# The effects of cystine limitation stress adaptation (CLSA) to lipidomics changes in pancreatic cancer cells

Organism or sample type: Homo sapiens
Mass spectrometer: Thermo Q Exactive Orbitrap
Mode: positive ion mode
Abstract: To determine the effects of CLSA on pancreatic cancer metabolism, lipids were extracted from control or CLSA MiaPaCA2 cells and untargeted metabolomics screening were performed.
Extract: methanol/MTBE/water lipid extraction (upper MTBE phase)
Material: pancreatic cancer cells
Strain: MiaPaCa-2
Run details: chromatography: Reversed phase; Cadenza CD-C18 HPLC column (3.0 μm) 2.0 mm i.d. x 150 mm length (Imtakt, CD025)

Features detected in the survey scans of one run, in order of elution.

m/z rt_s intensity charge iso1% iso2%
328.212 1481 4.4e5 - - -
264.181 1481 4.2e5 - - -
548.344 1481 3.9e5 - - -
347.262 1481 3.8e5 - - -
568.334 1481 3.8e5 - - -
466.301 1481 3.8e5 - - -
474.270 1481 3.7e5 - - -
960.735 1484 5.9e6 1 54 17
920.711 1484 5.9e6 1 55 24
789.685 1484 4.4e6 1 50 -
824.699 1484 4.0e6 1 56 -
462.306 1484 3.4e6 1 23 -
406.280 1484 2.9e6 - - -
374.254 1484 2.2e6 - - -
390.249 1484 2.0e6 - - -
392.264 1484 1.8e6 - - -
376.269 1484 1.5e6 1 25 -
302.233 1484 1.2e6 - - -
786.637 1484 1.0e6 - - -
372.275 1484 1.0e6 - - -
460.327 1484 9.0e5 - - -
432.260 1484 8.6e5 - - -
787.639 1484 8.6e5 - - -
404.301 1484 7.5e5 - - -
330.264 1484 7.3e5 - - -
370.259 1484 7.1e5 - - -
242.284 1484 6.3e5 - - -
518.333 1484 6.2e5 - - -
636.629 1484 6.0e5 - - -
434.312 1484 5.2e5 - - -
320.243 1484 4.7e5 - - -
478.390 1484 4.6e5 - - -
288.253 1484 4.3e5 - - -
578.354 1484 4.2e5 - - -
493.409 1484 3.5e5 - - -
362.254 1488 2.7e6 - - -
390.285 1488 2.2e6 - - -
758.606 1488 1.7e6 1 50 -
288.217 1488 1.4e6 - - -
746.608 1488 1.4e6 1 52 -
230.175 1488 7.5e5 - - -
748.621 1488 6.9e5 - - -
490.338 1488 6.7e5 - - -
154.159 1488 6.2e5 - - -
342.264 1488 5.1e5 - - -
333.247 1488 5.1e5 - - -
153.091 1488 4.8e5 - - -
334.259 1488 4.5e5 - - -
365.237 1488 4.3e5 - - -
493.320 1488 4.0e5 - - -
402.285 1491 2.2e6 - - -
1179.846 1491 1.9e6 1 74 34
358.259 1491 1.1e6 - - -
788.616 1491 1.0e6 - - -
416.301 1491 8.6e5 - - -
506.333 1491 8.1e5 - - -
168.175 1491 7.5e5 - - -
474.307 1491 7.2e5 - - -
376.197 1491 4.2e5 - - -
676.624 1494 3.0e6 1 55 -
876.648 1494 2.8e6 - - -
828.683 1494 2.7e6 - - -
1162.818 1494 2.4e6 1 84 -
700.624 1494 1.3e6 - - -
954.701 1494 1.2e6 - - -
760.717 1494 1.2e6 - - -
650.609 1494 1.1e6 - - -
706.683 1498 2.1e6 - - -
880.715 1498 1.0e6 1 79 -
400.270 1498 9.5e5 - - -
810.637 1498 7.6e5 - - -
892.715 1498 6.5e5 - - -
534.365 1498 5.5e5 - - -
594.385 1498 3.5e5 - - -
670.611 1500 5.9e6 1 47 -
1296.251 1500 5.1e6 - - -
830.707 1500 2.5e6 1 56 -
1298.257 1500 2.2e6 - - -
1319.236 1500 1.4e6 - - -
693.687 1500 1.2e6 1 67 -
358.223 1500 8.8e5 - - -
612.593 1500 7.9e5 1 28 -
171.157 1500 6.9e5 - - -
760.621 1503 5.2e6 1 49 13
674.645 1503 4.4e6 1 50 -
895.698 1503 8.4e5 - - -
405.268 1503 7.7e5 - - -
342.228 1503 6.9e5 - - -
761.751 1503 6.4e5 - - -
171.102 1503 6.2e5 - - -
335.190 1503 6.1e5 - - -
428.301 1503 4.4e5 - - -
576.375 1503 4.3e5 - - -
521.352 1503 4.2e5 - - -
438.270 1503 3.8e5 - - -
214.217 1503 3.7e5 - - -
896.710 1505 5.1e6 1 61 19
418.280 1505 4.0e6 - - -
878.663 1505 2.4e6 1 70 -
775.765 1505 1.7e6 1 47 -
476.322 1505 1.3e6 - - -
1194.857 1505 1.3e6 - - -
478.302 1505 1.2e6 - - -
334.222 1505 1.1e6 - - -
464.323 1505 1.0e6 - - -
173.209 1505 9.7e5 - - -
386.254 1505 9.1e5 - - -
732.590 1505 8.8e5 - - -
448.327 1505 6.7e5 - - -
430.280 1505 5.8e5 - - -
403.289 1505 5.6e5 - - -
494.333 1505 5.4e5 - - -
480.317 1505 5.4e5 - - -
550.359 1505 5.1e5 - - -
276.144 1505 4.4e5 - - -
492.317 1509 1.3e6 - - -
508.312 1509 7.2e5 - - -
820.664 1509 6.6e5 - - -
367.336 1509 6.2e5 - - -
314.233 1509 4.9e5 - - -
366.249 1509 4.5e5 - - -
562.359 1509 3.9e5 - - -
722.608 1509 3.8e5 - - -
435.279 1509 3.7e5 - - -
772.658 1509 3.5e5 - - -
676.624 1512 1.7e6 - - -
383.331 1512 8.6e5 - - -
654.604 1512 6.5e5 - - -
192.175 1512 4.9e5 - - -
506.297 1512 3.9e5 - - -
1158.786 1515 2.5e6 1 87 -
816.682 1515 1.7e6 1 68 -
628.588 1515 1.7e6 - - -
906.731 1515 1.2e6 - - -
929.768 1515 9.5e5 - - -
712.682 1515 9.0e5 - - -
855.703 1515 6.4e5 - - -
408.296 1515 5.9e5 - - -
155.107 1515 4.3e5 - - -
365.237 1515 4.0e5 - - -
906.775 1519 1.7e6 1 62 -
863.698 1519 8.4e5 - - -
708.707 1519 8.2e5 - - -
850.629 1519 6.6e5 - - -
227.128 1519 4.6e5 - - -
681.688 1521 6.1e6 1 57 -
695.703 1521 5.3e6 1 47 -
934.806 1521 4.8e6 1 48 25
604.602 1521 4.3e6 - - -
854.663 1521 4.1e6 1 52 15
850.713 1521 3.8e6 1 60 20
892.760 1521 2.3e6 1 47 -
878.663 1521 2.1e6 - - -
920.790 1521 1.9e6 1 58 -
680.666 1521 1.8e6 - - -
818.662 1521 1.3e6 1 58 -
672.593 1521 1.0e6 - - -
450.307 1521 8.4e5 - - -
734.606 1521 7.8e5 - - -
448.254 1521 5.9e5 - - -
408.260 1521 5.8e5 - - -
223.097 1521 4.6e5 - - -
852.648 1524 5.3e6 1 50 -
908.791 1524 4.6e6 1 67 -
922.726 1524 1.4e6 1 37 -
522.328 1524 7.7e5 - - -
386.290 1524 5.1e5 - - -
818.697 1524 5.0e5 - - -
302.160 1524 4.2e5 - - -
421.263 1524 4.1e5 - - -
466.301 1524 3.9e5 - - -
356.280 1524 3.9e5 - - -
496.312 1524 3.8e5 - - -
824.697 1528 5.2e6 1 58 19
880.760 1528 2.5e6 1 64 -
866.745 1528 2.2e6 1 73 -
894.775 1528 2.0e6 1 64 -
536.344 1528 1.0e6 1 33 -
377.237 1528 4.8e5 - - -
782.702 1531 5.9e6 1 68 -
698.608 1531 5.1e6 1 56 -
650.644 1531 4.1e6 1 46 -
768.687 1531 2.9e6 1 62 -
798.681 1531 2.6e6 - - -
882.774 1531 2.4e6 - - -
876.729 1531 1.4e6 - - -
960.821 1531 1.3e6 1 76 28
748.624 1531 1.2e6 1 66 -
880.716 1531 1.1e6 - - -
860.697 1531 1.0e6 - - -
932.791 1531 7.4e5 1 50 -
464.286 1531 6.6e5 - - -
550.323 1531 4.4e5 - - -
919.780 1531 4.2e5 - - -
786.601 1531 4.0e5 - - -
320.170 1534 6.4e5 - - -
884.710 1538 4.1e6 1 53 -
790.670 1538 1.4e6 1 79 -
235.169 1538 6.8e5 - - -
922.843 1538 4.8e5 - - -
728.655 1541 5.7e6 1 51 -
644.561 1541 3.8e6 - - -
858.693 1541 2.9e6 1 60 -
906.730 1541 1.3e6 1 58 -
714.640 1544 2.2e6 - - -
365.320 1544 2.1e6 - - -
700.621 1544 1.7e6 - - -
369.351 1544 1.3e6 - - -
215.128 1544 6.7e5 - - -
626.608 1546 3.6e6 1 35 -
694.635 1546 2.7e6 1 41 -
710.702 1546 1.7e6 - - -
392.228 1546 1.5e6 - - -
164.143 1546 6.0e5 - - -
444.296 1546 5.0e5 - - -
213.204 1546 4.0e5 - - -
180.175 1546 3.9e5 - - -
624.629 1550 5.4e6 1 47 12
834.679 1550 5.4e6 - - -
913.818 1550 5.3e6 - - -
874.653 1550 4.5e6 1 62 12
794.684 1550 3.1e6 - - -
668.655 1550 2.1e6 - - -
885.787 1550 1.3e6 - - -
536.343 1550 1.2e6 - - -
386.254 1550 7.3e5 - - -
143.154 1550 5.3e5 - - -
350.217 1550 4.8e5 - - -
492.281 1550 4.6e5 - - -
634.650 1553 3.2e6 1 57 -
668.619 1553 2.6e6 1 46 -
420.259 1553 2.3e6 1 21 -
262.165 1553 1.6e6 - - -
332.207 1553 1.5e6 - - -
828.685 1553 1.1e6 1 62 -
380.228 1553 1.1e6 - - -
360.202 1553 8.6e5 - - -
720.650 1553 8.1e5 - - -
652.624 1553 8.1e5 - - -
316.212 1553 7.7e5 - - -
216.196 1553 7.4e5 - - -
260.186 1553 7.1e5 - - -
300.181 1553 6.1e5 - - -
377.237 1553 5.8e5 - - -
842.663 1555 3.5e6 - - -
367.336 1555 2.1e6 1 36 -
766.707 1555 1.9e6 1 65 -
880.715 1555 1.5e6 1 65 -
227.248 1555 1.3e6 - - -
436.254 1555 1.3e6 - - -
304.212 1555 1.3e6 - - -
882.729 1555 1.1e6 1 46 -
665.587 1555 1.1e6 - - -
452.249 1555 1.0e6 - - -
390.213 1555 7.7e5 - - -
364.197 1555 7.6e5 - - -
418.244 1555 7.6e5 - - -
244.154 1555 7.1e5 - - -
350.181 1555 3.7e5 - - -
438.270 1555 3.6e5 - - -
174.113 1555 3.4e5 - - -
625.577 1559 2.7e6 - - -
864.765 1559 1.2e6 - - -
663.532 1559 9.7e5 - - -
450.270 1559 9.5e5 - - -
422.275 1559 9.3e5 - - -
434.239 1559 9.1e5 - - -
188.128 1559 8.2e5 - - -
212.212 1559 4.8e5 - - -
740.692 1562 1.7e6 1 56 -
922.804 1562 1.3e6 - - -
322.223 1562 8.2e5 - - -
658.612 1562 7.2e5 - - -
185.201 1562 6.6e5 - - -
752.714 1562 5.7e5 - - -
452.286 1562 4.4e5 - - -
196.206 1562 4.0e5 - - -
988.766 1565 5.4e6 - - -
634.650 1565 2.7e6 - - -
735.770 1565 2.2e6 1 60 -
948.742 1565 1.3e6 - - -
838.749 1565 9.3e5 - - -
184.206 1565 6.1e5 - - -
480.317 1565 5.8e5 - - -
678.639 1565 5.6e5 - - -
693.723 1565 5.4e5 - - -
490.302 1565 5.0e5 - - -
725.626 1565 5.0e5 - - -
550.359 1565 4.9e5 - - -
862.749 1565 4.8e5 - - -
488.322 1565 4.7e5 - - -
434.312 1565 3.7e5 - - -
223.097 1565 3.7e5 - - -
249.254 1565 3.6e5 - - -
816.648 1569 3.0e6 - - -
464.322 1569 8.6e5 - - -
274.201 1569 8.0e5 - - -
408.296 1569 4.3e5 - - -
356.280 1569 4.2e5 - - -
213.112 1569 3.5e5 - - -
181.122 1569 3.5e5 - - -
212.201 1572 3.1e6 - - -
217.107 1572 9.7e5 - - -
906.812 1572 6.0e5 - - -
388.233 1572 4.5e5 - - -
922.726 1575 3.8e6 - - -
924.740 1575 2.2e6 1 55 -
788.652 1575 2.0e6 1 39 -
142.123 1575 1.2e6 - - -
180.138 1575 1.1e6 - - -
196.170 1575 7.9e5 - - -
216.160 1575 7.9e5 - - -
374.290 1575 6.7e5 - - -
682.613 1575 6.4e5 - - -
178.159 1575 6.3e5 - - -
465.377 1575 6.3e5 - - -
761.588 1575 4.9e5 - - -
896.825 1575 4.8e5 - - -
447.347 1575 4.6e5 - - -
198.185 1579 5.0e6 - - -
763.765 1579 4.7e6 - - -
735.735 1579 4.0e6 - - -
749.750 1579 3.6e6 - - -
698.641 1579 1.9e6 - - -
800.687 1579 1.3e6 - - -
770.703 1579 1.0e6 1 54 -
159.194 1579 9.2e5 - - -
372.238 1579 6.5e5 - - -
750.639 1579 6.2e5 - - -
142.159 1579 5.4e5 - - -
152.107 1579 5.3e5 - - -
380.264 1579 5.2e5 - - -
700.624 1581 3.8e6 1 48 -
784.718 1581 2.8e6 1 45 -
1018.900 1581 1.2e6 - - -
742.673 1581 8.3e5 - - -
478.389 1581 7.6e5 - - -
227.212 1581 7.6e5 - - -
522.328 1581 6.3e5 - - -
990.868 1581 5.8e5 - - -
891.784 1581 5.5e5 - - -
548.343 1581 5.5e5 - - -
330.264 1581 5.0e5 - - -
786.602 1581 4.8e5 - - -
920.791 1584 4.7e6 - - -
934.806 1584 4.0e6 1 89 -
948.821 1584 3.9e6 1 75 -
992.885 1584 2.0e6 - - -
638.644 1584 1.7e6 - - -
978.869 1584 1.1e6 - - -
492.317 1584 1.1e6 - - -
240.232 1584 9.8e5 - - -
844.715 1587 2.5e6 - - -
226.217 1587 1.9e6 - - -
948.860 1587 1.2e6 1 61 -
882.731 1587 1.1e6 - - -
846.693 1590 5.6e6 1 57 21
672.627 1590 5.2e6 - - -
893.755 1590 1.7e6 - - -
976.891 1590 9.6e5 - - -
708.698 1593 1.2e6 - - -
893.799 1593 9.7e5 - - -
1019.905 1593 7.7e5 - - -
868.758 1595 5.1e6 - - -
950.876 1595 4.5e6 1 62 -
882.775 1595 4.0e6 1 71 -
367.336 1595 2.6e6 1 38 -
922.846 1595 2.3e6 1 55 -
908.830 1595 2.2e6 - - -
936.859 1595 1.6e6 - - -
684.628 1595 1.2e6 - - -
912.742 1598 3.2e6 1 70 -
993.888 1598 1.4e6 - - -
764.677 1598 1.4e6 1 44 -
168.138 1598 7.5e5 - - -
968.770 1598 7.2e5 - - -
183.102 1598 4.3e5 - - -
840.766 1601 4.7e6 1 66 -
924.859 1601 4.7e6 1 75 -
886.725 1601 3.0e6 1 54 -
882.813 1601 2.2e6 - - -
680.656 1601 2.1e6 1 51 -
896.828 1601 1.8e6 1 77 -
910.843 1601 1.6e6 - - -
790.692 1601 1.1e6 - - -
974.875 1601 7.5e5 1 82 -
881.798 1601 6.0e5 - - -
504.354 1601 5.9e5 - - -
374.290 1601 4.9e5 - - -
272.259 1601 3.8e5 - - -
534.364 1601 3.6e5 - - -
532.349 1601 3.6e5 - - -
314.196 1601 3.5e5 - - -
488.322 1601 3.4e5 - - -
806.760 1605 3.1e6 - - -
679.603 1605 3.1e6 - - -
884.745 1605 2.8e6 1 43 -
764.748 1605 8.9e5 - - -
188.228 1605 5.9e5 - - -
235.238 1605 5.5e5 - - -
